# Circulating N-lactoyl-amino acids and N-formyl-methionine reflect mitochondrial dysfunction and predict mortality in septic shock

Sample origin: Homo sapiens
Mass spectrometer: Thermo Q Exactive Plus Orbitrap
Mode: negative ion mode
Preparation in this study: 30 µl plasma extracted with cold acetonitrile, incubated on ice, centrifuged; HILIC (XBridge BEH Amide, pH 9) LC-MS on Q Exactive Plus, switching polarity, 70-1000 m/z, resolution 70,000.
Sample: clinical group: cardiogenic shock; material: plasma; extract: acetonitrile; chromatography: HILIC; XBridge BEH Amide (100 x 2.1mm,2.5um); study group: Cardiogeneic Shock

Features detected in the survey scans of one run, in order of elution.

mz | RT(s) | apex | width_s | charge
122.025 | 897 | 1.1e5 | 50 | -
252.979 | 897 | 5.2e4 | 81 | -
276.943 | 897 | 4.1e4 | 50 | -
270.935 | 897 | 3.9e4 | 50 | -
440.885 | 897 | 3.4e4 | 39 | -
341.924 | 897 | 3.2e4 | 37 | -
270.958 | 897 | 2.6e4 | 63 | -
197.998 | 897 | 2.5e4 | 66 | -
212.929 | 898 | 3.6e4 | 46 | -
242.104 | 898 | 3.6e4 | 57 | -
310.141 | 898 | 3.3e4 | 60 | -
80.917 | 899 | 3.5e4 | 77 | -
301.968 | 899 | 2.8e4 | 42 | -
73.030 | 901 | 5.5e5 | 481 | -
88.988 | 901 | 3.2e5 | 31 | -
96.960 | 901 | 1.6e5 | 50 | -
85.030 | 901 | 9.1e4 | 79 | -
144.067 | 901 | 5.4e4 | 81 | -
158.082 | 901 | 2.5e4 | 84 | -
138.020 | 902 | 5.0e4 | 520 | -
118.970 | 902 | 3.8e4 | 74 | -
268.131 | 902 | 3.4e4 | 50 | -
356.899 | 902 | 3.0e4 | 36 | -
280.958 | 902 | 2.8e4 | 33 | -
258.921 | 903 | 4.1e5 | 43 | -
156.013 | 903 | 2.0e5 | 139 | -
340.924 | 903 | 1.4e5 | 57 | -
257.925 | 903 | 1.1e5 | 43 | -
116.973 | 903 | 1.1e5 | 42 | -
124.002 | 903 | 8.2e4 | 47 | -
197.093 | 903 | 6.7e4 | 56 | -
339.928 | 903 | 5.5e4 | 45 | -
240.871 | 903 | 4.9e4 | 30 | -
164.978 | 903 | 4.7e4 | 53 | -
260.918 | 903 | 4.3e4 | 43 | -
238.870 | 903 | 3.9e4 | 22 | -
288.950 | 903 | 3.6e4 | 29 | -
304.994 | 903 | 3.4e4 | 38 | -
234.872 | 903 | 3.3e4 | 25 | -
204.971 | 905 | 9.3e4 | 64 | -
382.971 | 905 | 3.0e4 | 42 | -
167.021 | 906 | 4.5e4 | 62 | -
98.044 | 906 | 3.0e4 | 41 | -
168.067 | 906 | 2.6e4 | 57 | -
145.062 | 906 | 2.6e4 | 57 | -
276.932 | 907 | 2.0e5 | 43 | -
237.871 | 907 | 3.3e4 | 28 | -
241.002 | 907 | 2.5e4 | 41 | -
176.984 | 908 | 9.8e4 | 53 | -
182.989 | 908 | 8.4e4 | 51 | -
275.936 | 908 | 4.9e4 | 42 | -
180.952 | 908 | 4.4e4 | 41 | -
143.991 | 908 | 2.7e4 | 71 | -
198.954 | 910 | 1.1e5 | 42 | -
277.932 | 910 | 3.8e4 | 43 | -
197.958 | 910 | 3.1e4 | 38 | -
213.079 | 910 | 2.9e4 | 78 | -
259.921 | 911 | 7.3e4 | 42 | -
380.906 | 911 | 3.7e4 | 38 | -
188.966 | 911 | 2.7e4 | 45 | -
102.038 | 915 | 1.2e5 | 80 | -
95.986 | 915 | 5.5e4 | 26 | -
87.045 | 918 | 1.5e5 | 79 | -
114.936 | 918 | 1.4e5 | 37 | -
134.973 | 918 | 1.1e5 | 25 | -
194.940 | 918 | 6.1e4 | 38 | -
121.014 | 918 | 3.5e4 | 42 | -
223.028 | 918 | 3.5e4 | 32 | -
78.919 | 918 | 3.4e4 | 50 | -
76.970 | 919 | 3.7e5 | 47 | -
96.978 | 919 | 9.6e4 | 37 | -
222.991 | 919 | 8.0e4 | 38 | -
91.030 | 920 | 4.0e5 | 9 | -
265.075 | 920 | 6.3e4 | 78 | -
135.945 | 920 | 3.6e4 | 37 | -
160.950 | 920 | 2.9e4 | 26 | -
96.985 | 920 | 2.7e4 | 45 | -
100.023 | 920 | 2.6e4 | 78 | -
77.015 | 922 | 5.0e4 | 24 | -
330.919 | 922 | 4.9e4 | 19 | 1
130.931 | 922 | 4.8e4 | 28 | -
139.976 | 922 | 4.6e4 | 32 | -
233.155 | 922 | 3.3e4 | 38 | -
241.120 | 922 | 3.1e4 | 42 | -
94.925 | 922 | 2.8e4 | 16 | -
171.139 | 923 | 9.3e4 | 70 | -
267.091 | 923 | 4.9e4 | 78 | -
215.033 | 923 | 4.2e4 | 16 | -
188.939 | 923 | 4.0e4 | 21 | -
215.015 | 923 | 3.7e4 | 59 | -
358.881 | 923 | 3.2e4 | 24 | -
352.997 | 923 | 3.0e4 | 37 | -
77.970 | 923 | 2.6e4 | 32 | -
176.976 | 923 | 2.5e4 | 15 | -
89.996 | 923 | 2.5e4 | 17 | -
255.233 | 924 | 4.4e5 | 25 | 1
283.265 | 924 | 3.4e5 | 24 | 1
100.986 | 924 | 2.8e5 | 68 | -
112.986 | 924 | 2.6e5 | 50 | -
212.075 | 924 | 2.4e5 | 72 | -
